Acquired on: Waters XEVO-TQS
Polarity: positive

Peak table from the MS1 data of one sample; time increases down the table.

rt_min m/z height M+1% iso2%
3.25 126.236 5.7e6 - -
3.25 125.916 5.3e6 - -
3.25 125.660 4.7e6 - -
3.25 126.044 4.5e6 - -
3.25 125.788 4.5e6 - -
3.25 149.599 3.5e6 - -
3.25 280.432 3.2e6 - -
3.25 198.694 2.8e6 - -
3.25 126.300 2.8e6 - -
3.25 235.370 2.6e6 - -
3.25 150.944 2.5e6 - -
3.25 118.299 2.2e6 - -
3.28 111.770 5.2e6 - -
3.28 198.758 3.7e6 - -
3.28 118.235 2.7e6 - -
3.28 84.247 2.4e6 - -
3.28 178.467 2.4e6 - -
3.28 84.119 2.3e6 - -
3.28 217.256 1.9e6 - -
3.31 199.270 3.6e6 - -
3.31 177.187 3.0e6 - -
3.31 233.578 2.4e6 - -
3.35 178.851 3.1e6 - -
3.35 194.341 3.0e6 - -
3.35 223.529 2.8e6 - -
3.35 207.143 2.4e6 - -
3.35 149.471 2.4e6 - -
3.38 149.919 4.2e6 - -
3.38 101.081 4.0e6 - -
3.38 235.562 3.1e6 - -
3.38 281.008 2.5e6 - -
3.38 100.633 2.4e6 - -
3.38 179.299 2.2e6 - -
3.38 112.539 2.1e6 - -
3.38 134.237 1.9e6 - -
3.38 238.699 1.7e6 - -
3.42 111.898 5.2e6 - -
3.42 117.659 3.4e6 - -
3.42 224.361 3.2e6 - -
3.42 178.723 3.1e6 - -
3.42 84.695 3.0e6 - -
3.42 194.277 2.7e6 - -
3.42 282.865 2.6e6 - -
3.42 235.050 2.5e6 - -
3.42 133.917 2.5e6 - -
3.42 157.984 2.3e6 - -
3.42 238.955 2.1e6 - -
3.45 100.889 3.7e6 - -
3.45 127.965 3.6e6 - -
3.45 236.011 3.4e6 - -
3.45 102.297 2.5e6 - -
3.45 133.725 2.2e6 - -
3.48 171.042 6.6e6 - -
3.48 125.852 6.3e6 - -
3.48 125.660 4.4e6 - -
3.48 87.511 4.3e6 - -
3.48 176.739 4.0e6 - -
3.48 118.107 3.8e6 - -
3.48 178.787 2.9e6 - -
3.48 68.629 2.9e6 - -
3.48 193.573 2.8e6 - -
3.48 177.443 2.7e6 - -
3.48 133.789 2.1e6 - -
3.48 239.083 2.1e6 - -
3.48 138.654 1.9e6 - -
3.52 85.143 3.3e6 - -
3.52 235.306 2.6e6 - -
3.52 238.891 2.4e6 - -
3.52 100.761 2.4e6 - -
3.52 194.405 2.4e6 - -
3.52 157.664 2.4e6 - -
3.52 282.609 2.2e6 - -
3.52 133.981 2.1e6 - -
3.55 102.233 3.3e6 - -
3.55 148.895 3.1e6 - -
3.55 217.128 2.2e6 - -
3.55 283.121 2.2e6 - -
3.55 83.927 2.0e6 - -
3.59 87.191 4.8e6 - -
3.59 236.075 4.0e6 - -
3.59 83.991 2.9e6 - -
3.59 101.145 2.8e6 - -
3.59 84.055 2.3e6 - -
3.59 85.015 2.2e6 - -
3.59 280.752 2.1e6 - -
3.62 112.027 5.7e6 - -
3.62 86.551 2.8e6 - -
3.62 84.823 2.6e6 - -
3.62 101.593 2.6e6 - -
3.62 96.857 2.5e6 - -
3.65 216.744 3.7e6 - -
3.65 68.757 3.3e6 - -
3.65 171.426 3.2e6 - -
3.65 282.737 2.6e6 - -
3.69 223.785 3.8e6 - -
3.69 150.367 3.2e6 - -
3.69 157.792 3.0e6 - -
3.69 236.139 2.7e6 - -
3.69 283.185 2.6e6 - -
3.69 134.173 2.5e6 - -
3.69 222.889 2.4e6 - -
3.72 86.679 6.7e6 - -
3.72 87.063 6.1e6 - -
3.72 87.127 6.1e6 - -
3.72 128.605 3.6e6 - -
3.72 150.303 2.6e6 - -
3.72 87.383 1.9e6 - -
3.72 371.068 1.8e6 - -
3.76 110.490 5.4e6 - -
3.76 128.733 3.8e6 - -
3.76 129.117 3.0e6 - -
3.76 113.627 2.7e6 - -
3.76 178.723 2.5e6 - -
3.76 122.076 2.4e6 - -
3.76 113.499 2.0e6 - -
3.76 113.563 2.0e6 - -
3.76 178.659 1.7e6 - -
3.79 371.260 2.8e6 - -
3.79 130.205 2.7e6 - -
3.79 217.192 2.4e6 - -
3.79 235.242 2.2e6 - -
3.79 239.147 1.9e6 - -
3.82 113.115 4.2e6 - -
3.82 150.047 4.2e6 - -
3.82 102.169 3.3e6 - -
3.82 293.298 3.1e6 - -
3.82 238.699 2.7e6 - -
3.82 117.595 2.5e6 - -
3.82 155.936 1.9e6 - -
3.86 111.386 3.9e6 - -
3.86 125.852 3.7e6 - -
3.86 69.141 2.9e6 - -
3.86 128.541 2.9e6 - -
3.86 235.498 2.9e6 - -
3.86 130.141 2.7e6 - -
3.86 125.788 2.6e6 - -
3.86 142.046 2.4e6 - -
3.86 145.375 2.3e6 - -
3.86 134.045 2.2e6 - -
3.86 122.012 2.2e6 - -
3.89 171.106 6.3e6 - -
3.89 181.475 4.8e6 - -
3.89 176.867 4.7e6 - -
3.89 113.691 3.6e6 - -
3.89 130.269 2.3e6 - -
3.89 130.013 2.3e6 - -
3.89 129.245 2.1e6 - -
3.89 176.483 1.9e6 - -
3.93 182.180 2.1e7 - -
3.93 182.244 1.7e7 - -
3.93 181.668 1.7e7 - -
3.93 181.732 1.7e7 - -
3.93 181.860 1.6e7 - -
3.93 182.116 1.6e7 - -
3.93 181.924 1.6e7 - -
3.93 130.717 1.5e7 - -
3.93 130.845 1.3e7 - -
3.93 182.308 1.3e7 - -
3.93 110.938 1.3e7 - -
3.93 130.909 1.2e7 - -
3.93 182.372 1.1e7 - -
3.93 181.604 1.0e7 - -
3.93 110.682 1.0e7 - -
3.93 182.436 1.0e7 - -
3.93 181.539 8.1e6 - -
3.93 111.834 7.5e6 - -
3.93 111.898 6.9e6 - -
3.93 111.962 6.7e6 - -
3.93 112.091 6.2e6 - -
3.93 112.795 6.1e6 - -
3.93 112.155 6.1e6 - -
3.93 112.859 5.9e6 - -
3.93 182.500 5.5e6 - -
3.93 112.923 5.4e6 - -
3.93 183.076 4.9e6 - -
3.93 113.051 4.8e6 - -
3.93 112.283 4.5e6 - -
3.93 114.267 4.4e6 - -
3.93 183.012 4.3e6 - -
3.93 293.234 3.9e6 - -
3.93 236.139 3.6e6 - -
3.93 112.347 3.4e6 - -
3.93 182.820 3.2e6 - -
3.93 223.593 3.1e6 - -
3.93 113.307 3.1e6 - -
3.93 112.603 2.9e6 - -
3.93 226.537 2.7e6 - -
3.93 88.343 2.4e6 - -
3.93 157.856 2.3e6 - -
3.96 182.052 1.7e7 - -
3.96 181.988 1.6e7 - -
3.96 181.796 1.4e7 - -
3.96 126.172 3.7e6 - -
3.96 182.756 3.2e6 - -
3.96 194.277 2.7e6 - -
3.96 182.884 2.6e6 - -
3.96 233.706 2.4e6 - -
3.96 216.808 2.3e6 - -
3.96 227.433 2.3e6 - -
3.99 182.564 3.4e6 - -
